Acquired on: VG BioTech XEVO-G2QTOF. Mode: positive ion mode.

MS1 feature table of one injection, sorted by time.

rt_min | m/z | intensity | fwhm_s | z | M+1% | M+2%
12.91 | 313.818 | 5.0e2 | 1 | - | - | -
12.91 | 112.018 | 7.9e2 | 2 | - | - | -
12.91 | 110.521 | 5.1e2 | 1 | - | - | -
12.92 | 283.909 | 6.8e2 | 1 | - | - | -
12.92 | 168.000 | 5.5e2 | 2 | - | - | -
12.92 | 170.977 | 3.7e2 | 1 | - | - | -
12.92 | 184.987 | 7.9e2 | 8 | - | - | -
12.92 | 284.915 | 3.9e2 | 0 | - | - | -
12.92 | 149.990 | 3.9e2 | 1 | - | - | -
12.92 | 303.883 | 6.1e2 | 1 | - | - | -
12.93 | 159.963 | 7.6e2 | 2 | - | - | -
12.93 | 170.981 | 4.4e2 | 1 | - | - | -
12.93 | 239.893 | 3.2e2 | 1 | - | - | -
12.94 | 303.888 | 4.3e2 | 1 | - | - | -
12.94 | 152.996 | 3.6e2 | 1 | - | - | -
12.94 | 176.972 | 3.5e2 | 1 | - | - | -
12.94 | 184.962 | 3.5e2 | 1 | - | - | -
12.94 | 90.508 | 3.8e2 | 1 | - | - | -
12.94 | 147.968 | 3.6e2 | 1 | - | - | -
12.95 | 180.990 | 6.7e2 | 2 | - | - | -
12.95 | 156.988 | 4.0e2 | 1 | - | - | -
12.95 | 283.910 | 3.7e2 | 1 | - | - | -
12.95 | 137.966 | 3.7e2 | 1 | - | - | -
12.95 | 258.884 | 9.2e2 | 1 | - | - | -
12.95 | 170.978 | 3.4e2 | 1 | - | - | -
12.95 | 97.970 | 4.9e2 | 1 | - | - | -
12.96 | 187.958 | 4.3e2 | 3 | - | - | -
12.96 | 98.512 | 3.2e2 | 3 | - | - | -
12.96 | 183.988 | 7.7e2 | 5 | - | - | -
12.96 | 167.997 | 5.2e2 | 2 | - | - | -
12.96 | 259.892 | 3.4e2 | 1 | - | - | -
12.96 | 139.988 | 6.9e2 | 2 | - | - | -
12.96 | 112.017 | 5.0e2 | 1 | - | - | -
12.96 | 287.893 | 3.7e2 | 1 | - | - | -
12.96 | 145.930 | 5.0e2 | 3 | - | - | -
12.96 | 147.971 | 6.6e2 | 3 | - | - | -
12.97 | 112.021 | 3.9e2 | 1 | - | - | -
12.97 | 127.967 | 3.5e2 | 1 | - | - | -
12.97 | 200.992 | 3.5e2 | 3 | - | - | -
12.97 | 153.012 | 9.3e2 | 3 | - | - | -
12.97 | 170.977 | 4.2e2 | 3 | - | - | -
12.97 | 139.985 | 3.6e2 | 2 | - | - | -
12.97 | 165.983 | 3.4e2 | 1 | - | - | -
12.97 | 156.967 | 8.5e2 | 4 | - | - | -
12.97 | 137.988 | 5.7e2 | 6 | - | - | -
12.97 | 110.522 | 5.3e2 | 2 | - | - | -
12.98 | 126.956 | 3.2e2 | 2 | - | - | -
12.98 | 195.998 | 3.6e2 | 2 | - | - | -
12.98 | 453.793 | 4.0e2 | 2 | - | - | -
13.00 | 180.991 | 5.2e2 | 3 | - | - | -
13.00 | 275.890 | 4.7e2 | 2 | - | - | -
13.00 | 112.956 | 4.6e2 | 2 | - | - | -
13.00 | 139.967 | 3.4e2 | 3 | - | - | -
13.01 | 128.973 | 4.1e2 | 3 | - | - | -
13.01 | 131.966 | 3.6e2 | 1 | - | - | -
13.01 | 159.965 | 9.3e2 | 5 | - | - | -
13.01 | 287.883 | 3.5e2 | 1 | - | - | -
13.01 | 276.896 | 4.5e2 | 2 | - | - | -
13.01 | 304.893 | 3.8e2 | 3 | - | - | -
13.01 | 139.962 | 3.7e2 | 0 | - | - | -
13.01 | 112.959 | 4.8e2 | 1 | - | - | -
13.01 | 200.996 | 3.7e2 | 4 | - | - | -
13.02 | 142.961 | 3.4e2 | 3 | - | - | -
13.02 | 303.884 | 6.6e2 | 3 | - | - | -
13.02 | 183.990 | 5.4e2 | 3 | - | - | -
13.02 | 172.958 | 4.4e2 | 1 | - | - | -
13.02 | 112.956 | 3.5e2 | 4 | - | - | -
13.02 | 275.890 | 4.2e2 | 1 | - | - | -
13.03 | 453.785 | 5.4e2 | 4 | - | - | -
13.03 | 494.818 | 3.4e2 | 1 | - | - | -
13.04 | 180.987 | 4.3e2 | 1 | 1 | 18 | -
13.04 | 170.980 | 3.2e2 | 2 | - | - | -
13.04 | 111.018 | 4.3e2 | 0 | - | - | -
13.04 | 131.966 | 3.9e2 | 0 | - | - | -
13.04 | 145.930 | 6.2e2 | 4 | - | - | -
13.04 | 167.989 | 3.5e2 | 1 | - | - | -
13.05 | 159.965 | 8.5e2 | 4 | - | - | -
13.05 | 147.974 | 3.6e2 | 1 | - | - | -
13.05 | 183.992 | 3.5e2 | 0 | - | - | -
13.05 | 112.020 | 4.0e2 | 1 | - | - | -
13.05 | 112.958 | 3.7e2 | 1 | - | - | -
13.05 | 152.992 | 3.3e2 | 1 | - | - | -
13.05 | 195.996 | 4.5e2 | 1 | - | - | -
13.06 | 453.780 | 5.5e2 | 1 | - | - | -
13.06 | 156.966 | 8.4e2 | 8 | - | - | -
13.06 | 275.892 | 3.3e2 | 2 | - | - | -
13.06 | 139.961 | 4.3e2 | 1 | - | - | -
13.06 | 153.015 | 3.9e2 | 1 | - | - | -
13.06 | 241.881 | 4.0e2 | 3 | - | - | -
13.07 | 453.789 | 4.6e2 | 1 | - | - | -
13.07 | 142.961 | 4.0e2 | 2 | - | - | -
13.07 | 276.895 | 4.2e2 | 1 | - | - | -
13.07 | 154.969 | 3.4e2 | 3 | - | - | -
13.07 | 287.890 | 5.2e2 | 1 | - | - | -
13.07 | 128.972 | 5.0e2 | 1 | - | - | -
13.08 | 184.984 | 6.2e2 | 1 | 1 | 7 | -
13.08 | 453.782 | 4.8e2 | 1 | - | - | -
13.08 | 159.971 | 4.5e2 | 2 | - | - | -
13.08 | 110.523 | 3.3e2 | 1 | - | - | -
13.08 | 89.509 | 4.1e2 | 1 | - | - | -
13.08 | 117.935 | 3.8e2 | 3 | - | - | -
13.08 | 241.885 | 4.1e2 | 2 | - | - | -
13.09 | 89.506 | 8.1e2 | 1 | - | - | -
13.09 | 147.968 | 4.4e2 | 1 | - | - | -
13.09 | 128.968 | 3.6e2 | 1 | - | - | -
13.09 | 180.991 | 5.1e2 | 3 | - | - | -
13.09 | 187.959 | 4.2e2 | 1 | - | - | -
13.09 | 453.786 | 4.0e2 | 1 | 1 | 30 | -
13.09 | 112.954 | 4.2e2 | 1 | - | - | -
13.10 | 303.885 | 5.9e2 | 1 | - | - | -
13.10 | 153.012 | 4.7e2 | 3 | - | - | -
13.10 | 227.982 | 3.4e2 | 0 | - | - | -
13.10 | 147.971 | 4.1e2 | 1 | - | - | -
13.10 | 141.983 | 4.8e2 | 2 | - | - | -
13.10 | 112.960 | 3.8e2 | 1 | - | - | -
13.11 | 97.969 | 6.9e2 | 3 | - | - | -
13.11 | 172.957 | 5.2e2 | 2 | - | - | -
13.11 | 111.021 | 5.7e2 | 3 | - | - | -
13.11 | 159.962 | 8.4e2 | 1 | - | - | -
13.11 | 183.985 | 4.3e2 | 1 | - | - | -
13.11 | 453.783 | 4.2e2 | 2 | - | - | -
13.11 | 183.988 | 5.0e2 | 2 | - | - | -
13.12 | 89.508 | 6.5e2 | 1 | - | - | -
13.12 | 241.886 | 3.5e2 | 2 | - | - | -
13.12 | 184.986 | 7.1e2 | 10 | - | - | -
13.13 | 195.993 | 4.0e2 | 1 | - | - | -
13.13 | 159.965 | 8.8e2 | 4 | - | - | -
13.13 | 187.955 | 4.6e2 | 1 | 1 | 20 | -
13.14 | 182.962 | 3.5e2 | 2 | - | - | -
13.14 | 97.973 | 3.3e2 | 1 | - | - | -
13.14 | 180.992 | 3.4e2 | 1 | - | - | -
13.14 | 89.506 | 6.1e2 | 1 | - | - | -
13.14 | 184.962 | 4.0e2 | 1 | - | - | -
13.14 | 142.966 | 3.9e2 | 0 | - | - | -
13.14 | 287.889 | 4.6e2 | 1 | - | - | -
13.14 | 145.933 | 4.4e2 | 2 | - | - | -
13.15 | 258.889 | 7.0e2 | 1 | - | - | -
13.15 | 241.882 | 3.7e2 | 1 | - | - | -
13.15 | 303.882 | 3.7e2 | 1 | - | - | -
13.15 | 172.957 | 4.3e2 | 1 | - | - | -
13.15 | 117.936 | 4.2e2 | 3 | - | - | -
13.15 | 139.964 | 3.6e2 | 2 | - | - | -
13.16 | 276.897 | 4.2e2 | 1 | - | - | -
13.16 | 303.887 | 4.0e2 | 1 | - | - | -
13.16 | 110.522 | 3.6e2 | 1 | - | - | -
13.16 | 199.989 | 8.5e2 | 2 | - | - | -
13.17 | 147.971 | 3.4e2 | 1 | - | - | -
13.17 | 453.786 | 4.1e2 | 1 | - | - | -
13.17 | 145.930 | 6.8e2 | 2 | - | - | -
13.17 | 183.986 | 5.2e2 | 2 | - | - | -
13.18 | 287.896 | 3.4e2 | 1 | - | - | -
13.18 | 195.996 | 3.4e2 | 1 | - | - | -
13.18 | 258.890 | 8.6e2 | 2 | - | - | -
13.18 | 141.981 | 3.6e2 | 1 | - | - | -
13.18 | 153.011 | 3.5e2 | 1 | - | - | -
13.18 | 126.973 | 3.4e2 | 1 | - | - | -
13.19 | 145.926 | 3.4e2 | 1 | - | - | -
13.19 | 89.508 | 3.7e2 | 2 | - | - | -
13.20 | 128.973 | 3.4e2 | 2 | - | - | -
13.20 | 111.020 | 4.0e2 | 2 | - | - | -
13.20 | 195.993 | 3.3e2 | 1 | - | - | -
13.20 | 183.987 | 3.7e2 | 2 | - | - | -
13.21 | 142.961 | 5.5e2 | 1 | - | - | -
13.21 | 117.935 | 3.9e2 | 3 | - | - | -
13.22 | 117.938 | 3.4e2 | 1 | - | - | -
13.22 | 159.970 | 4.3e2 | 1 | - | - | -
13.22 | 187.964 | 3.3e2 | 1 | - | - | -
13.23 | 135.947 | 4.9e2 | 1 | - | - | -
13.23 | 89.507 | 6.0e2 | 0 | - | - | -
13.23 | 142.964 | 5.4e2 | 1 | - | - | -
13.24 | 156.963 | 4.5e2 | 1 | - | - | -
13.24 | 96.959 | 4.1e2 | 1 | - | - | -
13.24 | 156.965 | 5.0e2 | 1 | - | - | -
13.24 | 453.778 | 3.4e2 | 1 | - | - | -
13.25 | 139.963 | 5.2e2 | 3 | - | - | -
13.26 | 96.961 | 6.3e2 | 6 | - | - | -
13.26 | 183.988 | 5.0e2 | 2 | - | - | -
13.27 | 258.886 | 6.8e2 | 3 | - | - | -
13.28 | 258.893 | 4.3e2 | 1 | - | - | -
13.28 | 276.901 | 4.4e2 | 1 | - | - | -
13.28 | 142.960 | 5.7e2 | 1 | - | - | -
13.29 | 156.968 | 4.6e2 | 4 | - | - | -
13.29 | 156.964 | 4.2e2 | 2 | - | - | -
13.31 | 184.985 | 6.6e2 | 5 | - | - | -
13.31 | 139.963 | 5.3e2 | 7 | - | - | -
13.31 | 159.969 | 8.6e2 | 2 | - | - | -
13.31 | 111.018 | 3.6e2 | 1 | - | - | -
13.31 | 258.887 | 5.4e2 | 2 | - | - | -
13.31 | 163.943 | 4.1e2 | 1 | - | - | -
13.32 | 143.959 | 3.7e2 | 1 | - | - | -
13.33 | 258.882 | 5.1e2 | 1 | - | - | -
13.33 | 142.962 | 4.6e2 | 2 | - | - | -
13.33 | 111.984 | 4.5e2 | 3 | - | - | -
13.33 | 135.948 | 3.6e2 | 3 | - | - | -
13.34 | 111.987 | 3.5e2 | 1 | - | - | -
13.35 | 199.988 | 5.3e2 | 5 | - | - | -
13.36 | 171.998 | 4.4e2 | 1 | - | - | -
13.36 | 258.886 | 5.7e2 | 4 | - | - | -
13.36 | 159.962 | 4.8e2 | 1 | - | - | -
13.36 | 183.987 | 5.2e2 | 5 | - | - | -
13.37 | 163.939 | 4.2e2 | 3 | 1 | 18 | -
13.38 | 182.960 | 3.5e2 | 2 | - | - | -
13.39 | 142.961 | 5.5e2 | 4 | - | - | -
13.39 | 111.985 | 3.4e2 | 1 | - | - | -
13.40 | 143.959 | 4.8e2 | 1 | - | - | -
13.41 | 258.889 | 4.9e2 | 1 | - | - | -
13.41 | 171.989 | 3.9e2 | 1 | 1 | 16 | -
13.41 | 145.929 | 4.8e2 | 3 | - | - | -
13.41 | 163.937 | 3.7e2 | 1 | - | - | -
13.42 | 186.982 | 3.4e2 | 1 | - | - | -
13.42 | 258.885 | 4.0e2 | 3 | - | - | -
13.42 | 156.965 | 3.7e2 | 1 | - | - | -
13.43 | 145.932 | 4.0e2 | 1 | - | - | -
13.44 | 199.986 | 3.6e2 | 1 | - | - | -
13.45 | 171.994 | 5.0e2 | 6 | - | - | -
13.45 | 143.959 | 4.0e2 | 2 | - | - | -
13.46 | 184.988 | 5.4e2 | 2 | - | - | -
13.46 | 117.935 | 4.9e2 | 1 | - | - | -
13.46 | 163.940 | 5.4e2 | 6 | - | - | -
13.48 | 199.990 | 4.2e2 | 4 | - | - | -
13.49 | 118.943 | 3.8e2 | 4 | - | - | -
13.49 | 159.973 | 3.5e2 | 2 | - | - | -
13.49 | 258.887 | 3.5e2 | 3 | - | - | -
13.52 | 159.968 | 9.4e2 | 5 | - | - | -
13.52 | 163.938 | 4.0e2 | 2 | - | - | -
13.53 | 169.978 | 5.9e2 | 3 | - | - | -
13.54 | 143.959 | 4.1e2 | 2 | 1 | 13 | -
13.54 | 169.980 | 3.4e2 | 1 | - | - | -
13.55 | 199.989 | 3.7e2 | 1 | - | - | -
13.55 | 142.960 | 5.7e2 | 1 | - | - | -
13.55 | 145.930 | 4.4e2 | 1 | - | - | -
13.55 | 169.977 | 5.2e2 | 1 | - | - | -
13.56 | 163.941 | 8.0e2 | 2 | - | - | -
13.59 | 184.988 | 4.3e2 | 2 | - | - | -
13.59 | 171.991 | 3.8e2 | 1 | - | - | -
13.60 | 163.939 | 5.4e2 | 2 | - | - | -
13.60 | 117.935 | 3.6e2 | 2 | - | - | -
13.60 | 186.980 | 3.5e2 | 2 | - | - | -
13.60 | 169.979 | 3.6e2 | 2 | - | - | -
13.61 | 118.944 | 5.3e2 | 1 | - | - | -
13.61 | 184.984 | 5.1e2 | 1 | 1 | 11 | -
13.62 | 159.972 | 4.6e2 | 1 | - | - | -
13.63 | 142.961 | 4.6e2 | 3 | - | - | -
13.64 | 169.977 | 5.1e2 | 4 | - | - | -
13.65 | 139.963 | 4.4e2 | 3 | - | - | -
13.66 | 118.942 | 4.9e2 | 1 | - | - | -
13.66 | 171.992 | 4.2e2 | 0 | - | - | -
13.68 | 107.950 | 3.2e2 | 1 | - | - | -
13.68 | 143.958 | 5.0e2 | 1 | - | - | -
13.69 | 159.969 | 6.7e2 | 2 | - | - | -
13.69 | 142.960 | 3.7e2 | 1 | - | - | -
13.69 | 154.995 | 3.6e2 | 1 | - | - | -
13.70 | 163.944 | 5.0e2 | 1 | - | - | -
13.71 | 169.979 | 3.4e2 | 3 | - | - | -
13.71 | 117.936 | 4.0e2 | 1 | - | - | -
13.72 | 145.929 | 5.5e2 | 1 | - | - | -
13.72 | 163.939 | 7.3e2 | 7 | - | - | -
13.73 | 159.966 | 5.7e2 | 3 | - | - | -
13.74 | 154.993 | 4.8e2 | 1 | - | - | -
13.75 | 143.957 | 3.5e2 | 1 | - | - | -
13.75 | 139.963 | 3.7e2 | 2 | - | - | -
13.75 | 142.963 | 3.4e2 | 1 | - | - | -
13.76 | 142.958 | 3.4e2 | 2 | - | - | -
13.76 | 97.969 | 3.4e2 | 1 | - | - | -
13.79 | 118.942 | 6.6e2 | 4 | - | - | -
13.80 | 117.934 | 3.4e2 | 1 | - | - | -
13.82 | 145.956 | 3.7e2 | 1 | - | - | -
13.82 | 154.990 | 3.6e2 | 1 | - | - | -
13.84 | 159.971 | 6.5e2 | 1 | 1 | 6 | 16
13.84 | 97.967 | 3.7e2 | 0 | - | - | -
13.86 | 145.928 | 3.4e2 | 1 | - | - | -
13.86 | 159.967 | 6.4e2 | 2 | - | - | -
13.86 | 146.938 | 4.0e2 | 1 | - | - | -
13.87 | 154.991 | 4.4e2 | 2 | - | - | -
13.87 | 145.930 | 4.3e2 | 1 | - | - | -
13.87 | 136.953 | 3.7e2 | 2 | - | - | -
13.88 | 159.969 | 5.6e2 | 3 | - | - | -
13.88 | 143.960 | 3.5e2 | 2 | - | - | -
13.89 | 184.986 | 5.6e2 | 4 | - | - | -
13.91 | 117.938 | 3.6e2 | 1 | - | - | -
13.91 | 187.964 | 3.5e2 | 3 | - | - | -
13.91 | 107.951 | 3.4e2 | 1 | - | - | -
13.93 | 140.997 | 3.4e2 | 0 | - | - | -
13.93 | 182.989 | 8.7e2 | 1 | - | - | -
13.93 | 159.967 | 6.2e2 | 2 | - | - | -
13.95 | 145.929 | 3.7e2 | 1 | - | - | -
13.95 | 145.932 | 3.7e2 | 1 | - | - | -
13.96 | 143.959 | 4.6e2 | 2 | - | - | -
13.97 | 145.930 | 3.6e2 | 1 | - | - | -
13.97 | 169.976 | 3.9e2 | 0 | - | - | -
13.98 | 136.951 | 3.4e2 | 1 | - | - | -
13.99 | 130.966 | 7.9e2 | 1 | - | - | -
14.00 | 145.929 | 4.7e2 | 3 | - | - | -
14.01 | 184.985 | 3.7e2 | 5 | - | - | -
14.01 | 159.967 | 5.3e2 | 2 | - | - | -
14.04 | 143.960 | 3.4e2 | 2 | - | - | -
14.07 | 163.940 | 8.2e2 | 17 | - | - | -
14.08 | 97.968 | 3.4e2 | 1 | - | - | -
14.10 | 118.940 | 4.8e2 | 1 | - | - | -
14.10 | 117.935 | 4.7e2 | 1 | - | - | -
14.10 | 187.963 | 3.7e2 | 1 | - | - | -
14.10 | 159.964 | 3.3e2 | 2 | - | - | -
14.11 | 143.958 | 3.3e2 | 3 | - | - | -
14.12 | 184.986 | 4.2e2 | 1 | - | - | -
14.13 | 145.930 | 3.7e2 | 1 | - | - | -
14.13 | 159.969 | 4.9e2 | 4 | - | - | -
14.14 | 159.972 | 4.2e2 | 1 | - | - | -
14.15 | 117.935 | 3.6e2 | 0 | - | - | -
14.17 | 163.944 | 6.6e2 | 1 | - | - | -
14.17 | 184.984 | 3.4e2 | 1 | - | - | -
14.17 | 159.967 | 4.7e2 | 2 | - | - | -
14.18 | 145.929 | 4.1e2 | 2 | - | - | -
14.19 | 136.951 | 3.4e2 | 2 | - | - | -
14.20 | 145.932 | 4.2e2 | 1 | - | - | -
14.20 | 184.983 | 3.7e2 | 1 | - | - | -
14.20 | 145.929 | 3.3e2 | 1 | - | - | -
14.21 | 184.986 | 3.2e2 | 1 | 1 | 12 | -
14.22 | 182.983 | 7.8e2 | 1 | - | - | -
14.22 | 159.969 | 3.6e2 | 1 | - | - | -
14.22 | 184.983 | 3.2e2 | 1 | - | - | -
14.24 | 159.967 | 4.4e2 | 2 | - | - | -
14.25 | 163.938 | 6.1e2 | 1 | - | - | -
14.25 | 184.984 | 3.3e2 | 1 | - | - | -
14.26 | 117.934 | 3.2e2 | 1 | - | - | -
14.26 | 145.932 | 3.3e2 | 1 | - | - | -
14.28 | 143.959 | 3.5e2 | 2 | - | - | -
14.28 | 159.964 | 3.7e2 | 2 | - | - | -
14.29 | 145.930 | 3.4e2 | 2 | - | - | -
14.30 | 143.962 | 3.9e2 | 1 | - | - | -
14.30 | 184.986 | 3.6e2 | 2 | - | - | -
14.31 | 117.935 | 4.0e2 | 2 | - | - | -
14.32 | 113.966 | 5.1e2 | 1 | 1 | 8 | -
14.32 | 159.965 | 3.3e2 | 2 | - | - | -
14.35 | 163.940 | 7.3e2 | 15 | - | - | -
14.37 | 143.959 | 3.5e2 | 2 | - | - | -
14.40 | 128.949 | 7.5e2 | 2 | - | - | -
14.40 | 117.934 | 3.6e2 | 1 | - | - | -
14.41 | 118.943 | 3.9e2 | 1 | - | - | -
14.41 | 159.968 | 3.6e2 | 2 | - | - | -
14.43 | 182.985 | 8.4e2 | 3 | - | - | -
14.45 | 145.929 | 3.8e2 | 2 | - | - | -
14.46 | 159.965 | 3.7e2 | 2 | - | - | -
14.48 | 118.942 | 3.9e2 | 1 | - | - | -
14.49 | 145.932 | 3.5e2 | 5 | - | - | -
14.50 | 159.967 | 3.5e2 | 2 | - | - | -
14.52 | 182.987 | 8.1e2 | 1 | - | - | -
14.53 | 182.984 | 8.1e2 | 4 | - | - | -
14.53 | 113.964 | 7.1e2 | 1 | - | - | -
14.53 | 184.983 | 3.7e2 | 1 | - | - | -
14.59 | 145.930 | 4.4e2 | 1 | - | - | -
14.60 | 128.951 | 9.1e2 | 16 | - | - | -
14.63 | 184.985 | 3.9e2 | 2 | - | - | -
14.64 | 182.984 | 8.3e2 | 9 | - | - | -
14.67 | 118.942 | 3.4e2 | 2 | - | - | -
14.68 | 163.940 | 7.1e2 | 10 | - | - | -
14.68 | 143.959 | 4.1e2 | 1 | - | - | -
14.69 | 184.987 | 3.3e2 | 2 | - | - | -
14.72 | 145.931 | 4.3e2 | 2 | - | - | -
14.72 | 143.959 | 3.4e2 | 1 | - | - | -
14.75 | 159.968 | 5.4e2 | 2 | - | - | -
14.76 | 182.986 | 7.0e2 | 3 | - | - | -
14.76 | 118.943 | 3.2e2 | 2 | - | - | -
14.76 | 135.945 | 8.2e2 | 5 | 1 | 16 | -
14.76 | 145.928 | 3.9e2 | 1 | - | - | -
14.76 | 169.978 | 3.7e2 | 2 | - | - | -
14.77 | 184.984 | 3.3e2 | 4 | - | - | -
14.80 | 159.967 | 3.6e2 | 2 | - | - | -
14.80 | 163.942 | 6.2e2 | 4 | - | - | -
14.80 | 143.959 | 3.3e2 | 2 | - | - | -
14.81 | 182.982 | 6.7e2 | 1 | - | - | -
14.85 | 145.932 | 4.2e2 | 1 | 1 | 17 | 19
14.87 | 163.939 | 7.1e2 | 1 | - | - | -
14.88 | 182.986 | 7.7e2 | 6 | - | - | -
14.88 | 184.987 | 3.4e2 | 1 | - | - | -
14.88 | 117.933 | 3.8e2 | 1 | - | - | -
14.89 | 159.969 | 3.2e2 | 2 | - | - | -
14.90 | 145.929 | 3.8e2 | 0 | - | - | -
14.90 | 118.942 | 4.5e2 | 1 | - | - | -
14.91 | 186.959 | 8.3e2 | 1 | 1 | 20 | -
14.91 | 130.965 | 4.6e2 | 1 | - | - | -
14.92 | 143.960 | 5.3e2 | 1 | - | - | -
14.94 | 118.943 | 4.1e2 | 1 | - | - | -
14.94 | 182.988 | 6.6e2 | 1 | - | - | -
14.95 | 159.969 | 3.4e2 | 2 | - | - | -
14.98 | 135.948 | 6.2e2 | 1 | - | - | -
